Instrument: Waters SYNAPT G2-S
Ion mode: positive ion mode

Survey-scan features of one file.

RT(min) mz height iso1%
16.94 491.267 5.8e2 -
16.95 342.714 6.7e2 -
16.97 284.327 5.9e2 -
16.97 343.216 5.0e2 -
17.05 343.217 5.0e2 -
17.08 491.268 4.7e2 -
17.11 447.243 5.7e2 37
17.24 175.622 7.3e2 -
17.24 365.219 4.5e2 -
17.26 343.217 5.3e2 -
17.28 439.157 7.6e2 -
17.30 439.153 6.2e2 36
17.31 342.715 6.7e2 -
17.37 212.197 5.4e2 -
17.38 205.159 6.5e2 -
17.38 365.221 4.4e2 -
17.41 386.741 4.4e2 -
17.46 98.974 7.6e2 -
17.47 170.126 5.1e2 -
17.49 175.624 4.9e2 -
17.54 377.173 5.7e2 28
17.54 210.181 6.5e2 -
17.54 491.269 5.3e2 -
17.54 291.134 4.8e2 -
17.55 269.217 4.4e2 -
17.56 399.153 4.8e2 -
17.57 291.133 6.3e2 -
17.59 342.714 5.3e2 -
17.63 447.242 5.2e2 -
17.63 291.132 4.8e2 -
17.70 142.032 7.1e2 -
17.71 143.017 8.0e2 -
17.71 343.220 4.6e2 -
17.74 124.022 1.5e3 -
17.75 386.740 4.6e2 -
17.79 491.272 4.4e2 -
17.91 98.974 7.5e2 -
17.97 447.243 6.5e2 -
17.98 457.167 6.0e2 -
17.99 491.266 5.1e2 -
18.00 143.017 5.7e2 -
18.02 285.331 4.5e2 -
18.05 264.227 5.6e2 -
18.05 170.126 4.6e2 -
18.08 111.090 5.6e2 -
18.14 386.738 4.5e2 -
18.14 98.974 7.5e2 -
18.27 98.974 9.8e2 -
18.31 104.069 4.8e2 -
18.35 329.247 4.4e2 -
18.36 285.327 5.8e2 -
18.36 170.126 5.3e2 -
18.38 491.269 5.8e2 -
18.39 285.330 4.4e2 -
18.41 329.243 5.8e2 -
18.41 104.068 5.4e2 -
18.43 285.329 4.6e2 -
18.45 447.243 4.8e2 -
18.49 386.738 5.5e2 -
18.50 491.267 4.4e2 20
18.50 285.328 5.1e2 -
18.53 124.022 4.5e2 -
18.53 158.993 4.9e2 -
18.58 447.240 4.4e2 33
18.58 491.269 5.0e2 -
18.72 285.328 5.4e2 -
18.73 273.247 4.5e2 -
18.76 491.269 4.6e2 -
18.79 786.212 6.6e2 -
18.80 158.993 4.9e2 -
18.89 329.243 7.6e2 -
18.89 185.161 5.7e2 -
18.90 463.207 5.7e2 -
18.91 521.259 7.2e2 -
18.91 202.187 7.8e2 13
18.95 491.267 4.4e2 -
18.96 447.242 5.5e2 -
18.97 167.151 4.9e2 -
19.04 447.244 4.8e2 -
19.05 170.125 5.3e2 -
19.06 386.738 4.7e2 -
19.08 170.125 5.4e2 -
19.12 360.356 1.0e3 -
19.14 386.740 4.4e2 -
19.26 386.740 5.6e2 -
19.31 329.310 5.3e2 -
19.33 285.329 8.7e2 29
19.35 158.993 6.9e2 -
19.37 361.358 4.7e2 -
19.52 240.227 9.8e3 15
19.52 343.288 5.6e3 25
19.52 365.270 1.1e3 29
19.52 329.244 6.9e2 -
19.55 360.355 1.5e3 31
19.55 386.739 5.0e2 -
19.67 295.219 4.7e2 -
19.71 170.125 8.6e2 -
19.72 360.355 1.9e3 -
19.75 386.739 4.9e2 -
19.78 59.060 4.6e2 -
19.81 361.359 7.1e2 -
19.83 386.742 5.4e2 49
19.84 386.737 4.4e2 -
19.93 358.114 1.8e3 13
19.94 447.243 5.6e2 -
19.99 607.293 6.2e2 -
20.02 566.268 5.4e2 -
20.06 329.243 9.5e2 -
20.10 387.240 5.6e2 -
20.11 111.090 7.7e2 -
20.19 386.739 6.3e2 -
20.26 272.253 8.3e2 -
20.28 199.177 9.6e2 -
20.42 361.355 5.5e2 -
20.44 491.271 5.2e2 32
20.44 416.950 4.5e2 -
20.45 331.206 4.6e2 -
20.46 672.872 4.8e2 -
20.46 474.971 5.1e2 -
20.47 158.994 1.5e4 -
20.47 158.009 6.8e3 -
20.47 572.930 3.2e3 19
20.47 258.958 8.0e2 -
20.47 200.019 5.2e2 -
20.47 315.995 1.2e3 -
20.47 496.946 1.6e3 -
20.48 159.997 7.6e2 18
20.48 418.937 7.4e2 -
20.48 420.961 5.6e2 -
20.49 316.979 9.2e2 -
20.49 385.928 4.9e2 -
20.50 98.974 3.9e4 2
20.50 491.271 6.4e2 26
20.50 385.922 6.1e2 28
20.50 337.352 4.8e2 -
20.50 414.945 1.1e4 -
20.50 240.982 4.7e2 -
20.50 730.915 5.1e2 38
20.50 473.981 5.0e2 33
20.51 374.931 1.6e3 16
20.51 256.959 5.0e4 5
20.51 260.952 1.7e3 -
20.51 415.948 1.3e3 -
20.51 102.967 1.0e3 -
20.51 474.965 7.1e2 -
20.52 416.944 4.9e2 -
20.53 514.889 6.4e2 -
20.53 372.936 5.0e2 -
20.53 446.257 4.6e2 -
20.53 139.999 1.1e4 -
20.53 338.961 4.3e3 -
20.53 532.916 1.2e3 -
20.53 573.932 6.5e2 -
20.53 386.739 6.2e2 -
20.53 214.949 5.0e2 -
20.53 299.336 4.4e2 -
20.54 672.875 5.4e2 -
20.61 447.246 4.5e2 -
20.62 141.002 6.3e2 -
20.63 339.963 4.4e2 -
20.63 416.948 4.6e2 -
20.64 690.902 5.4e2 -
20.64 274.969 4.6e2 -
20.66 418.938 5.0e2 -
20.70 503.414 5.2e2 -
20.71 814.242 4.7e2 -
20.75 258.958 6.0e2 -
20.76 447.243 6.5e2 -
20.76 453.162 4.4e2 -
20.76 446.259 5.5e2 -
20.77 415.946 4.6e2 -
20.78 453.164 5.9e2 23
20.79 180.975 7.3e2 -
20.79 170.125 7.0e2 -
20.79 431.182 1.3e3 -
20.79 291.131 4.5e2 -
20.79 489.234 2.6e3 22
20.79 448.208 2.6e3 20
20.79 491.269 6.7e2 31
20.86 491.265 5.4e2 -
20.86 503.416 4.4e2 -
20.97 182.187 2.3e3 17
20.97 180.975 4.9e2 -
20.99 447.245 4.9e2 -
21.08 473.255 4.9e3 26
21.10 59.060 6.1e2 -
21.10 415.203 7.8e2 -
21.11 260.952 5.0e2 -
21.11 292.220 7.9e2 -
21.12 332.325 4.6e2 35
21.13 337.350 5.9e2 -
21.19 374.930 4.5e2 -
21.20 447.242 6.7e2 24
21.20 491.267 4.5e2 -
21.21 880.156 9.8e2 -
21.25 170.125 8.1e2 -
21.28 361.354 6.0e2 -
21.30 534.243 6.5e3 25
21.30 301.280 5.3e2 -
21.31 575.269 6.0e3 31
21.31 539.198 1.1e3 -
21.31 517.217 9.3e2 -
21.31 503.307 4.8e2 -
21.32 540.202 4.4e2 -
21.33 414.945 5.9e2 -
21.33 262.976 5.7e2 -
21.35 337.352 7.9e2 -
21.37 491.269 4.7e2 -
21.38 575.275 6.5e2 -
21.38 329.244 1.1e3 -
21.39 180.975 4.9e2 -
21.41 702.519 5.1e2 -
21.42 288.248 9.8e2 -
21.42 170.126 6.0e2 -
21.42 302.280 5.0e2 -
21.42 447.241 5.3e2 -
21.43 361.358 1.1e3 -
21.43 310.230 4.9e2 -
21.44 491.268 4.7e2 -
21.46 240.227 1.5e3 -
21.48 301.279 2.3e3 26
21.48 658.496 5.9e2 -
21.52 414.944 4.8e2 -
21.55 354.278 7.0e2 36
21.61 414.947 4.5e2 -
21.62 570.445 5.8e2 -
21.62 567.317 4.5e2 -
21.65 658.493 6.4e2 -
21.66 495.218 8.3e3 26
21.66 341.086 1.5e3 -
21.66 517.199 1.1e3 29
21.66 614.471 7.2e2 -
21.66 230.243 1.0e3 -
21.66 348.318 5.3e2 26
21.67 491.267 6.9e2 33
21.67 285.329 1.7e3 -
21.67 497.214 7.0e2 -
21.68 338.958 5.9e2 -
21.70 806.051 1.8e3 30
21.70 372.321 6.0e2 -
21.71 790.085 1.2e3 -
21.71 447.243 8.1e2 -
21.74 268.258 3.5e3 19
21.76 371.319 2.8e3 13
21.76 403.528 4.7e2 -
21.76 890.079 4.6e2 -
21.77 526.423 6.6e2 -
21.77 768.105 1.9e4 25
21.77 890.069 7.0e2 -
21.77 799.102 5.9e2 61
21.78 790.086 1.4e3 -
21.78 766.093 4.4e2 -
21.79 852.124 7.0e3 -
21.79 812.109 7.3e2 -
21.79 782.083 6.3e2 -
21.80 874.104 6.4e2 -
21.80 331.205 4.5e2 -
21.81 807.055 4.4e2 -
21.81 446.258 4.4e2 -
21.83 853.127 2.0e3 41
21.83 291.132 7.7e2 -
21.83 908.186 6.7e2 34
21.83 799.112 6.4e2 17
21.83 791.088 4.5e2 -
21.83 832.093 9.9e2 -
21.83 482.394 6.2e2 34
21.84 244.222 6.1e2 -
21.84 811.117 2.9e3 -
21.84 799.103 5.5e2 -
21.85 810.115 9.7e3 -
21.85 446.259 5.5e2 -
21.85 908.176 4.8e2 -
21.87 403.529 4.9e2 -
21.88 503.413 7.1e2 -
21.88 848.068 7.8e2 -
21.88 812.118 1.0e3 22
21.89 848.060 9.7e2 44
21.89 240.228 8.1e2 20
21.89 890.079 4.7e2 -
21.90 770.110 7.4e2 -
21.90 908.193 5.6e2 -
21.91 816.089 5.4e2 -
21.91 702.519 4.6e2 38
22.00 303.204 1.7e3 -
22.01 455.245 1.3e3 21
22.02 491.316 3.1e3 -
22.02 433.264 6.9e2 -
22.02 415.252 6.3e2 -
22.02 415.256 6.5e2 -
22.03 620.277 5.7e2 -
22.03 492.317 8.7e2 -
22.04 702.520 5.7e2 -
22.04 59.060 6.4e2 -
22.05 290.882 5.4e2 -
22.06 170.126 8.3e2 -
22.06 338.960 7.6e2 -
22.06 331.205 5.5e2 -
22.07 262.976 4.5e2 -
22.11 590.412 4.6e2 -
22.12 825.137 4.5e2 34
22.13 790.084 5.2e2 -
22.14 658.495 8.2e2 32
22.14 195.181 6.1e2 -
22.14 491.266 5.4e2 -
22.18 290.883 4.4e2 -
22.22 614.470 8.9e2 -
22.23 810.115 1.4e3 -
22.23 431.541 6.7e2 -
22.23 503.307 4.8e2 -
22.24 852.126 7.0e2 -
22.24 847.114 5.8e2 -
22.25 847.105 4.5e2 -
22.26 446.258 5.6e2 -
22.26 337.351 9.9e2 -
22.26 523.291 9.1e2 33
22.26 360.355 3.1e3 -
22.27 824.131 2.0e4 -
22.27 570.445 1.1e3 -
22.27 301.282 4.4e2 -
22.27 826.132 2.0e3 15
22.27 846.111 1.6e3 -
22.27 290.885 4.6e2 -
22.28 305.888 4.5e2 -
22.28 863.077 6.5e2 49
22.28 825.133 5.1e3 -
22.29 846.112 1.5e3 -
22.29 415.255 4.7e2 -
22.29 843.107 4.5e2 -
22.29 513.228 1.8e3 -
22.30 291.133 6.2e2 -
22.30 884.059 4.4e2 50
22.30 862.076 2.0e3 -
22.31 526.419 9.0e2 -
22.31 514.232 4.8e2 -
22.31 571.447 4.4e2 -
22.33 301.279 4.5e2 -
22.33 863.084 4.8e2 -
22.35 482.397 5.5e2 -
22.37 826.139 7.9e2 -
22.37 858.119 5.9e2 -
22.37 305.886 4.4e2 -
22.39 862.090 4.4e2 -
22.39 491.268 7.1e2 -
22.40 59.060 5.4e2 -
22.40 337.277 4.5e2 -
22.41 361.358 9.5e2 -
22.41 482.393 6.8e2 -
22.45 859.113 8.8e2 -
22.46 570.447 8.3e2 -
22.46 294.248 2.2e3 25
22.47 874.077 2.8e3 -
22.50 866.090 4.5e2 -
22.50 836.130 3.7e4 27
22.50 437.542 6.0e2 -
22.51 875.080 9.0e2 53
22.52 858.111 2.7e3 24
22.53 283.211 4.5e2 -
22.53 331.206 5.7e2 -
22.53 843.275 4.5e2 47
22.53 842.272 1.4e3 27
22.53 855.102 6.7e2 -
22.53 896.054 6.2e2 -
22.56 840.140 1.0e3 -
22.56 842.281 1.0e3 -
22.56 372.303 9.1e2 27
22.56 826.133 5.3e2 -
22.60 856.113 5.2e2 70
22.60 825.139 4.5e2 -
22.60 825.130 8.5e2 -
22.60 331.210 5.0e2 -
22.61 570.445 7.8e2 -
22.61 314.874 5.4e2 -
22.62 877.091 6.3e2 -
22.62 320.234 5.1e2 -
22.62 515.338 5.8e2 -
22.62 300.283 5.2e2 -
22.62 841.156 5.8e2 -
22.64 503.416 7.3e2 -
22.64 834.150 6.5e2 -
22.64 878.098 5.4e2 -
22.68 861.114 4.5e2 -
22.68 857.108 6.4e2 58
22.68 479.264 5.1e2 -
22.69 838.145 5.3e4 26
22.69 860.126 3.5e3 28
22.69 556.431 5.5e2 24
22.69 879.102 4.9e2 -
22.70 876.090 2.6e3 -
22.70 857.118 6.1e2 -
22.70 841.147 9.4e2 23
22.70 319.278 5.6e2 -
22.71 857.617 6.1e2 -
22.71 688.504 4.7e2 -
22.71 768.106 4.9e2 28
22.72 438.549 7.3e2 -
22.73 876.092 2.4e3 -
22.75 877.092 6.1e2 -
22.75 600.454 5.4e2 -
22.76 438.550 6.4e2 -
22.76 290.882 6.5e2 -
